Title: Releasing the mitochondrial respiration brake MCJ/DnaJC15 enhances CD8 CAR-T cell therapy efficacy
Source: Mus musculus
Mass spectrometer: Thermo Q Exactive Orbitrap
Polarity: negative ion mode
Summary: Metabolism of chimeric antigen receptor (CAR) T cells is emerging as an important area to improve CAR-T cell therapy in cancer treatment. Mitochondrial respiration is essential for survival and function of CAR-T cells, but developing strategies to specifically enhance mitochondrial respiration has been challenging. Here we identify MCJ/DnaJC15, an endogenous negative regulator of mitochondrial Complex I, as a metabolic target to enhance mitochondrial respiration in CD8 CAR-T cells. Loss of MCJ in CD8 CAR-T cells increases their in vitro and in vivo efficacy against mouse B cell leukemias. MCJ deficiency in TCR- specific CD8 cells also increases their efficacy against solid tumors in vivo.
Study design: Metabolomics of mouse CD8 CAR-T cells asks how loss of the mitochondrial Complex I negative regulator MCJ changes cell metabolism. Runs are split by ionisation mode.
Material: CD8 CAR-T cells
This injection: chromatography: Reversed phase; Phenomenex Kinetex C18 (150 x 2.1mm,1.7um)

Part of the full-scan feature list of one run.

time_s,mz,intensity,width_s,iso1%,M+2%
179,715.610,1.0e5,4,-,-
179,547.422,9.1e4,5,-,-
179,305.249,8.8e4,4,-,-
179,459.351,8.5e4,2,-,-
179,93.001,6.8e4,19,-,-
179,521.397,6.2e4,6,-,-
179,116.035,6.2e4,5,-,-
179,514.359,5.8e4,3,-,-
179,82.972,5.7e4,2,-,-
179,488.271,5.6e4,8,-,-
179,183.103,5.6e4,8,-,-
179,487.419,5.4e4,12,-,-
179,142.981,5.3e4,2,-,-
179,327.254,5.2e4,2,-,-
179,332.174,4.9e4,3,-,-
179,335.236,4.9e4,6,-,-
180,299.259,1.4e5,6,-,-
180,607.542,1.2e5,9,-,-
180,381.338,8.3e4,5,-,-
180,91.317,4.9e4,5,-,-
180,373.297,5.7e4,11,-,-
180,165.041,6.0e4,3,-,-
180,94.981,1.7e5,5,-,-
180,750.544,5.3e4,2,-,-
181,227.093,5.6e4,7,-,-
181,261.985,8.1e4,3,-,-
181,143.991,6.7e4,32,-,-
181,597.529,7.8e4,8,-,-
181,241.574,6.8e4,3,-,-
181,389.340,6.1e4,3,-,-
181,819.518,6.6e4,12,-,-
181,95.976,6.3e4,20,-,-
181,183.066,6.0e4,6,-,-
181,538.387,4.8e4,2,-,-
182,222.121,6.4e4,14,-,-
182,139.007,5.7e4,12,-,-
182,212.999,5.0e4,3,-,-
182,268.236,5.8e4,5,-,-
182,277.145,5.2e4,6,-,-
182,389.288,1.3e5,5,-,-
182,142.020,7.4e4,7,-,-
182,370.262,5.5e4,4,-,-
183,513.366,1.2e5,10,-,-
183,365.279,8.7e4,2,-,-
183,80.975,8.5e4,6,-,-
183,72.017,8.3e4,5,-,-
183,818.591,5.5e4,3,-,-
183,327.164,5.0e4,9,-,-
183,180.034,2.7e5,5,-,-
183,395.293,1.4e5,53,-,-
183,585.360,6.8e4,6,-,-
183,79.957,6.6e4,3,-,-
183,769.502,6.1e4,32,-,-
183,864.561,5.6e4,5,-,-
183,229.108,5.3e4,5,-,-
183,267.233,2.0e5,8,-,-
183,366.222,1.4e5,11,-,-
183,486.273,1.2e5,34,-,-
183,785.670,7.3e4,10,71,-
183,885.550,6.9e4,5,-,-
183,245.103,5.8e4,17,-,-
183,475.382,5.7e4,4,-,-
183,331.264,9.6e4,4,-,-
183,213.015,6.4e4,4,-,-
184,248.973,7.4e4,16,-,-
184,352.206,5.1e4,5,-,-
184,515.282,8.0e4,19,-,-
184,141.019,6.6e4,3,-,-
184,113.061,5.6e4,2,-,-
184,227.129,5.3e4,3,-,-
184,115.921,5.1e4,2,-,-
185,421.227,5.3e4,19,-,-
185,116.035,6.1e4,6,-,-
185,223.118,5.6e4,4,-,-
185,135.895,4.7e5,8,-,-
185,135.971,4.4e5,59,-,-
185,134.897,9.5e4,5,-,-
185,259.119,7.1e4,11,-,-
185,213.150,6.0e4,12,-,-
185,517.394,5.7e4,3,-,-
185,411.170,5.3e4,8,-,-
185,91.317,5.2e4,2,-,-
185,212.979,4.8e4,14,-,-
185,159.939,4.3e5,17,-,-
185,365.280,9.8e4,5,-,-
185,394.299,8.7e4,8,-,-
185,155.071,7.6e4,11,-,-
185,633.528,7.2e4,7,-,-
185,442.266,6.1e4,4,-,-
185,241.108,5.5e4,9,-,-
185,701.535,5.5e4,3,-,-
185,215.051,5.1e4,7,-,-
185,212.999,5.0e4,1,-,-
186,341.270,7.6e4,5,-,-
186,257.103,5.9e4,7,-,-
186,379.244,5.7e4,10,-,-
186,681.481,5.3e4,11,-,-
186,441.304,5.2e4,11,-,-
186,614.358,4.8e4,15,-,-
186,353.228,5.9e4,16,-,-
